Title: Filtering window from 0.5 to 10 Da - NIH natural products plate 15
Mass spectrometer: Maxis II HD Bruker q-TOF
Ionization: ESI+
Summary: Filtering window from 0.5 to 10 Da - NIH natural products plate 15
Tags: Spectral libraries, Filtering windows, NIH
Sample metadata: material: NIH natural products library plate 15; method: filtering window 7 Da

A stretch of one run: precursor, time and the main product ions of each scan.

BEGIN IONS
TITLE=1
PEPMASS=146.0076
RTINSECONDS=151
146.0064 20
144.0990 5
144.0496 7
143.9931 6
143.0340 12
137.0012 9
134.9207 9
132.0036 11
131.0147 4
130.9662 10
130.0068 13
128.9494 8
125.0145 14
124.9920 9
123.9922 100
123.0091 9
122.9987 10
122.0196 20
120.0836 7
120.0236 6
117.0021 9
116.0045 52
114.9869 5
110.9779 5
107.0877 6
106.9978 7
105.9796 4
104.0282 6
104.0112 9
99.0427 10
88.9825 5
84.9590 16
69.0860 4
62.0190 9
END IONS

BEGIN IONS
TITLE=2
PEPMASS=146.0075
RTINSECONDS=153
146.0114 5
144.1407 6
143.0681 8
143.0348 17
135.9992 6
134.9700 5
134.9182 12
132.0036 9
130.9684 5
130.0061 19
126.0114 8
125.0081 18
124.9905 23
123.9909 100
123.9643 5
122.0180 16
121.0271 7
118.0089 5
117.0116 6
116.9658 6
116.0056 53
114.9846 12
113.9677 7
107.0488 6
107.0029 12
106.9827 5
105.9796 6
104.0099 17
101.0039 5
99.0429 12
97.9969 14
88.9536 6
88.9381 7
85.0799 6
84.9605 23
79.0216 13
END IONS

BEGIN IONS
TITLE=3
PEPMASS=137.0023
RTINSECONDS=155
126.0066 9
125.0095 39
121.9706 5
118.0226 5
117.0029 11
116.9646 11
116.0045 100
115.9695 5
109.0181 4
106.9991 16
98.9556 5
97.9977 7
95.0150 7
79.0216 40
END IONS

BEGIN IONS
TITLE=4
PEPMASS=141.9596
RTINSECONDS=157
139.9818 39
128.0144 5
125.0105 40
123.9915 12
122.9926 5
122.0150 5
121.9713 6
118.9623 4
118.0272 9
118.0010 5
117.0028 9
116.9652 19
116.0053 100
114.9853 7
109.0180 23
106.9999 19
104.0121 8
102.0138 5
101.0018 9
100.0147 5
98.9536 7
97.9943 12
97.0303 5
95.0098 18
86.0043 4
84.9601 13
81.0695 5
81.0146 4
80.9461 8
79.0220 64
78.9993 4
END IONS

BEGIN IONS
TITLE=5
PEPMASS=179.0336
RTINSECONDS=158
179.0341 100
177.0744 12
176.0706 76
161.0474 7
151.0399 3
146.0067 6
133.0280 3
123.0440 3
116.0043 6
101.0031 29
END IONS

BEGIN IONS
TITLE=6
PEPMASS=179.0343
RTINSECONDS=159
179.0345 100
177.0744 6
176.0709 36
161.0470 4
151.0392 3
146.0079 3
133.0280 4
125.0097 2
123.0441 4
116.0052 4
101.0033 22
END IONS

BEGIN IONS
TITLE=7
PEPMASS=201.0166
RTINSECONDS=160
201.0188 15
199.0578 14
198.9996 14
186.9577 11
184.9610 9
181.0890 7
180.9834 43
179.9473 8
179.0316 9
178.0261 18
176.9701 31
176.0104 12
173.0153 14
169.0093 7
166.0161 10
163.9717 18
162.9754 100
160.0174 7
158.9618 43
158.0031 37
156.9820 7
155.9763 9
145.9293 7
141.9404 6
135.9437 8
134.9893 11
131.9588 8
130.9612 7
128.9518 34
124.9989 7
121.0698 7
116.9634 6
111.0803 10
95.0474 8
93.0711 9
84.9600 15
END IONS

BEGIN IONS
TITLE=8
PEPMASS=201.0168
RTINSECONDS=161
201.0182 26
199.1050 21
199.0827 20
198.9951 31
198.1480 22
198.1172 10
186.9728 11
182.9616 15
182.0212 12
180.9799 36
179.0358 11
178.9996 10
178.9752 22
176.9695 21
176.0184 14
174.9731 21
173.0135 22
170.1199 23
162.9727 100
158.9606 75
158.0742 11
158.0023 56
156.9644 15
154.0229 12
153.9598 10
141.9576 17
137.9700 12
135.9448 16
128.9575 21
124.0362 15
121.0995 16
117.9360 19
106.9916 34
102.9683 9
90.9667 9
84.9622 27
END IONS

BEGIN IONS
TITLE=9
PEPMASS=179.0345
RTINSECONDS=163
179.0341 100
177.0744 4
176.0711 30
161.0471 3
151.0398 2
146.0060 7
141.9582 3
137.0022 3
133.0288 3
125.0097 3
123.0432 2
116.0055 9
106.9968 2
102.9997 3
101.0030 47
END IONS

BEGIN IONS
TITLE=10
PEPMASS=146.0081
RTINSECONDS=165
146.0077 42
144.1038 7
144.0633 6
143.9872 6
143.0360 16
138.0140 12
137.0027 13
134.9178 21
132.0057 14
130.0071 34
128.9503 10
125.9853 10
125.0110 42
124.9876 15
123.9917 97
123.0146 7
122.0179 21
116.0056 100
114.9846 20
108.0202 7
107.0493 6
107.0008 29
105.0313 5
105.0179 6
104.0070 14
101.0049 10
99.9450 5
99.0440 10
97.9926 9
97.0059 9
88.0779 8
85.9627 7
84.9600 39
END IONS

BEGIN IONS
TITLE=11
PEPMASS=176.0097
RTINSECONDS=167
173.0774 6
158.0050 8
146.0071 32
137.0013 11
125.0102 12
116.0040 27
106.9987 6
101.0031 100
END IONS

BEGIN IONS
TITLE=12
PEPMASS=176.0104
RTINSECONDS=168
173.0793 9
161.0475 5
158.0035 6
146.0072 33
137.0021 8
125.0111 12
116.0052 28
106.9997 5
101.0034 100
END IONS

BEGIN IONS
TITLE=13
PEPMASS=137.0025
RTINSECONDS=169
135.0738 4
126.9618 4
126.0090 5
125.0102 29
121.9695 4
117.0041 12
116.9661 14
116.0056 100
115.9760 5
106.9993 14
98.9559 8
97.9937 9
79.0217 44
END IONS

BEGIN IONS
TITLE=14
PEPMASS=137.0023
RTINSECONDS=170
126.9624 4
126.0075 7
125.0101 48
121.9714 7
118.0257 7
117.0040 10
116.9667 17
116.0056 100
109.0167 6
107.0011 12
97.9953 9
79.0214 37
END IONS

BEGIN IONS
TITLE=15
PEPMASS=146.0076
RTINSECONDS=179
146.0067 17
144.1023 6
144.0580 6
144.0414 8
143.0333 7
137.0045 11
134.9536 6
134.9196 8
132.0020 15
130.0074 17
126.0079 5
125.0118 38
124.9886 6
123.9911 100
122.0166 10
121.0383 4
117.0022 8
116.0058 60
114.9856 10
112.0118 5
106.9988 15
104.0462 7
104.0091 10
99.0448 5
99.0065 4
98.0633 7
84.9591 19
81.0692 4
79.0241 7
78.0133 5
END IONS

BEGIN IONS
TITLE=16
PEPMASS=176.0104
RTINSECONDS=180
173.0781 8
147.0029 5
146.0075 30
137.0015 7
125.0083 7
119.0509 6
116.0057 29
106.9982 8
101.0034 100
END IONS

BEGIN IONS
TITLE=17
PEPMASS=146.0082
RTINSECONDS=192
144.1013 16
144.0454 8
143.0372 14
142.1539 6
138.0190 7
133.9932 5
132.0060 25
130.9676 9
130.0054 25
128.9451 6
127.0386 9
125.9845 11
125.0338 7
125.0085 22
124.9883 9
123.9915 100
123.0542 4
122.0192 17
121.9699 6
120.0223 6
117.0028 7
116.0252 6
116.0047 51
114.9850 23
107.0802 6
106.9953 17
104.0075 7
102.9987 5
102.0116 9
88.0162 5
86.0167 6
84.9610 24
END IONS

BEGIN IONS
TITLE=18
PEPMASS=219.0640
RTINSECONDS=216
219.0636 100
217.1054 42
217.0408 11
217.0156 15
216.0978 12
216.0562 8
203.1072 12
196.9564 20
183.1055 8
183.0933 9
180.9833 8
178.9438 46
178.1207 12
176.9506 10
167.0297 7
166.0341 9
163.0380 22
162.9749 9
161.0627 16
159.0092 11
157.0113 18
149.0614 9
146.0050 7
140.9963 8
139.0002 8
137.0087 14
136.9535 7
135.0467 21
134.9558 16
125.0602 7
109.1017 8
101.0022 7
90.9592 7
89.9382 7
87.0429 8
79.0234 13
END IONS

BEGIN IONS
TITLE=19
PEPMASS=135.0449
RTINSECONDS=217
135.0434 100
133.0662 2
125.0120 18
122.0156 3
116.0045 48
115.9682 4
115.0196 2
114.9730 2
113.9654 10
111.0382 2
109.0999 3
109.0144 3
106.9984 4
105.0326 3
104.0249 2
97.9947 3
93.0694 2
91.0544 2
88.0028 5
86.0976 4
79.0224 24
END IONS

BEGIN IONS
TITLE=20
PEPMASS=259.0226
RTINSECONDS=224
257.2469 11
242.0130 16
241.0112 100
196.9554 6
179.0677 5
178.9459 22
END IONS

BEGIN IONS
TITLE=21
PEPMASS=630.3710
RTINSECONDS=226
409.2823 7
325.2303 19
324.2279 100
211.1449 12
183.1491 10
86.0968 20
END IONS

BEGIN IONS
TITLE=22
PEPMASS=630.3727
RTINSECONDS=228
409.2795 7
391.0959 8
325.2331 20
324.2272 100
212.1454 5
211.1451 14
183.1502 7
177.0553 13
86.0961 19
END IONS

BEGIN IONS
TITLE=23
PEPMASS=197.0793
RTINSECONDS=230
197.0768 27
195.1570 6
195.1177 11
195.1000 10
195.0636 8
194.9854 7
194.1181 100
186.9621 6
182.0887 10
181.0865 51
179.1099 8
176.9695 17
176.0205 7
174.9752 6
170.9741 7
167.0685 6
167.0007 7
166.0540 9
165.0904 25
159.0366 9
158.9630 12
158.0040 9
153.0913 19
147.0783 16
139.0792 9
138.0550 9
135.0823 12
135.0439 21
134.9526 10
128.9486 21
125.1008 7
123.0803 16
119.0862 8
118.0829 7
116.9757 8
106.9929 10
END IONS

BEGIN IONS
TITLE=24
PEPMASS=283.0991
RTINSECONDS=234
281.0567 6
280.1648 4
249.0609 4
249.0379 6
243.2317 5
240.9907 4
221.0539 6
217.0780 6
207.0938 6
207.0768 5
207.0141 6
206.0891 10
205.0840 100
203.1288 8
202.0479 5
191.1121 5
186.1245 5
185.1508 4
185.1178 24
184.0704 5
180.9832 7
177.0577 11
167.1080 45
165.0912 24
162.9710 4
161.0964 5
150.0266 16
145.0704 5
143.0703 32
125.0592 5
121.0666 4
111.0792 18
105.0690 5
101.0033 11
89.0580 7
85.1022 5
END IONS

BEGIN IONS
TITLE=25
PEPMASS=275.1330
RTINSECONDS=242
273.1653 63
273.1088 34
273.0699 8
273.0423 14
255.9321 11
242.0475 9
237.1074 9
233.1299 17
231.0592 10
226.0678 17
221.1200 17
219.1021 49
217.1249 9
217.0463 11
213.9499 10
197.1184 95
196.1335 12
195.9429 36
195.0973 32
194.9876 28
193.0513 8
191.1109 14
179.1072 14
177.9984 10
173.0925 18
166.9934 10
150.9509 15
149.0454 16
149.0233 100
144.0341 10
142.0164 8
131.0477 10
130.0883 13
120.0845 11
101.0657 10
79.0223 25
END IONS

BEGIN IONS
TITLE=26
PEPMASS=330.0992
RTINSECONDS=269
330.0991 66
327.1868 18
318.0584 30
317.0551 62
283.1220 22
281.0771 13
273.0302 11
272.9939 22
272.0719 17
265.0440 13
255.1226 14
251.0690 12
250.9808 15
249.9337 13
248.9263 17
228.9856 11
217.0541 29
215.0199 11
197.0135 29
188.9233 27
184.1015 11
183.0833 13
173.0132 19
167.0691 16
163.0771 13
153.1004 13
151.0806 14
151.0414 16
150.0615 10
149.0599 100
129.0525 12
123.0445 19
101.0507 15
99.0444 49
95.0472 12
89.0611 20
END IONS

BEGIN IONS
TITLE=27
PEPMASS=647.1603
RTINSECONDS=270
647.1567 100
644.2256 8
643.2144 6
409.2765 4
339.0444 8
333.1051 4
332.1023 8
331.1001 63
326.2318 3
325.2337 17
324.2274 72
317.0661 4
212.1461 4
211.1435 10
185.0413 5
183.1500 8
129.0546 3
86.0966 12
END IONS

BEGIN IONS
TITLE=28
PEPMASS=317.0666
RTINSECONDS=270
317.0656 100
315.1711 46
315.1297 2
314.1653 6
302.0496 6
281.0943 2
275.0272 2
270.1515 2
257.0112 5
249.1420 2
241.9945 3
240.9881 21
239.0043 6
238.0678 2
219.0180 2
198.9956 6
182.9794 3
180.9847 21
178.9667 3
174.0829 2
165.0884 2
162.9745 41
150.0901 2
150.0658 4
149.0607 15
127.0730 2
84.9608 3
END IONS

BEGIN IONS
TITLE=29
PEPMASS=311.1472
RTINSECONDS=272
311.1462 100
304.0327 1
303.0481 4
296.0640 2
295.0595 12
277.0520 1
270.0862 4
269.0802 20
252.0749 2
251.0699 18
249.0570 1
237.1084 1
233.0596 2
230.9589 1
223.0775 5
221.0811 1
205.0640 1
201.0033 1
181.0669 1
177.0534 3
161.0546 1
160.0533 3
159.0429 1
152.9456 2
149.0599 1
END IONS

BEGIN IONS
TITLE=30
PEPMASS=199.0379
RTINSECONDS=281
199.0375 100
197.1501 11
197.1179 24
197.0812 15
197.0763 22
197.0662 13
196.1351 19
182.9598 6
181.9661 7
178.0487 10
177.0559 7
176.9688 16
176.0184 15
173.0101 27
172.0219 9
165.1298 10
165.0535 18
164.0268 7
163.0378 12
161.1349 6
158.9644 38
158.0062 18
155.9758 11
155.0761 11
154.1258 6
153.0949 12
151.0903 6
141.0793 6
128.9478 8
125.0593 9
113.0595 12
111.1199 6
108.0897 6
106.9929 10
87.0327 12
83.0845 9
END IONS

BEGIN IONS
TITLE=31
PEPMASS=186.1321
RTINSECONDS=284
186.1304 15
182.1278 8
181.1239 15
171.1016 25
166.9940 10
164.1205 15
163.1144 100
159.9705 43
148.9714 7
146.9736 8
146.1075 7
145.9859 8
145.9284 10
145.1061 61
144.9891 7
143.9602 7
142.9582 21
141.9587 65
130.9656 8
128.9446 6
128.0994 9
127.0939 53
125.0966 7
123.0812 8
118.9412 9
115.9631 6
114.9600 9
113.9633 17
112.9561 7
106.9421 8
99.9519 10
97.9689 17
79.0216 7
75.0270 11
72.9381 10
61.0097 7
END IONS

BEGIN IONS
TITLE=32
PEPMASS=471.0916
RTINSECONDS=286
471.0870 100
469.1841 2
454.1880 2
451.1935 2
419.1723 2
415.2014 2
406.2978 2
351.0747 3
337.1166 3
335.0770 2
335.0520 2
333.0872 3
333.0681 2
326.0385 2
321.0862 3
310.0368 3
309.0367 17
308.0361 2
299.1045 3
289.1548 2
261.1071 2
249.0749 2
248.0813 2
245.0770 2
229.0805 3
213.0965 2
193.0437 2
185.0454 5
179.1028 2
165.0563 3
163.0423 3
147.0436 5
140.0640 2
123.0785 2
107.0876 2
101.0051 2
END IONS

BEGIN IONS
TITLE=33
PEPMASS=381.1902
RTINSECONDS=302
379.1870 4
353.1110 11
352.1175 76
337.1983 5
337.0975 5
322.0699 6
321.0690 44
319.1905 5
307.0484 5
307.0048 4
305.0487 5
304.0620 11
303.0577 100
301.1388 18
283.0737 4
279.0696 5
262.0634 5
261.0644 67
249.0374 5
247.0552 5
244.0571 10
243.0546 54
226.0497 4
225.0456 31
223.0656 4
221.0500 5
209.0825 5
195.0646 7
193.0219 6
190.0853 14
188.0736 18
164.0409 5
148.0467 37
147.0445 60
137.0629 5
134.9740 5
END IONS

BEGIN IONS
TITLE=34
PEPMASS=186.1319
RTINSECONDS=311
184.1688 6
183.0915 6
182.0878 8
181.1259 13
181.0861 41
178.0375 8
171.0303 15
169.0852 13
168.0768 10
167.0461 26
164.1170 15
163.9426 10
163.1156 100
162.0271 28
161.0243 9
161.0159 7
159.9709 10
158.0433 23
153.0552 10
151.0755 16
149.0355 8
146.1058 9
145.1042 62
142.9565 10
141.9577 22
131.9735 8
128.9518 17
127.0934 29
121.0683 7
113.9620 19
112.9568 10
109.0668 10
107.0516 9
99.0625 7
97.9679 8
79.0205 9
END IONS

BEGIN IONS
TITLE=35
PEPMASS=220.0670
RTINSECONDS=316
220.0661 58
218.1093 17
218.0811 9
218.0531 11
217.1356 14
217.1062 47
217.0491 56
217.0149 14
200.1274 10
199.1374 17
196.9558 14
195.1493 13
191.0685 16
183.1028 100
182.9832 11
182.9779 15
178.9441 73
176.9940 9
169.0838 12
165.0459 10
163.0397 54
162.9758 23
157.0849 18
157.0315 10
151.0756 18
148.9982 11
141.9568 22
139.1122 44
139.0020 9
129.0892 9
125.0582 23
121.1038 14
119.0500 24
111.0821 24
95.0898 14
83.0850 17
END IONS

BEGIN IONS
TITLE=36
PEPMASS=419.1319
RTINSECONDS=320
419.1315 100
387.1011 9
303.0871 4
223.0576 6
219.0610 24
218.0895 3
218.0549 73
191.0297 5
END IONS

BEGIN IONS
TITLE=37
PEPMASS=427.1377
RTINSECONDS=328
427.1333 55
387.1093 4
369.0983 4
369.0868 5
328.0894 6
327.1288 4
327.0862 16
233.0755 20
232.0710 100
END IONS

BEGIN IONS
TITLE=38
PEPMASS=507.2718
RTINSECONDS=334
403.1339 4
255.1439 8
254.1377 33
223.1147 16
222.1134 100
204.1007 7
195.1215 5
194.1192 21
176.1067 8
136.0780 7
END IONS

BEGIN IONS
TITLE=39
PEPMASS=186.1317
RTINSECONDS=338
186.1309 14
181.1259 11
165.1209 4
164.1181 18
163.1150 100
161.0993 9
159.9706 14
147.1023 6
146.1106 10
145.1050 78
143.0881 9
141.9590 31
135.0866 5
128.0945 5
127.0935 65
113.9638 7
109.0623 4
99.9489 5
99.0627 9
97.9690 10
95.0165 5
93.0366 7
89.0413 8
75.0288 15
61.0130 10
END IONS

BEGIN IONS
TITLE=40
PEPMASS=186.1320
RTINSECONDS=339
186.1303 16
184.1142 6
181.1276 8
169.0876 7
164.1168 18
163.1160 100
161.0994 8
159.9687 10
147.1023 4
146.1065 8
145.1048 74
143.0896 7
141.9585 28
127.0949 42
113.9642 10
99.0640 10
97.9689 8
93.0370 5
79.0210 4
75.0272 8
END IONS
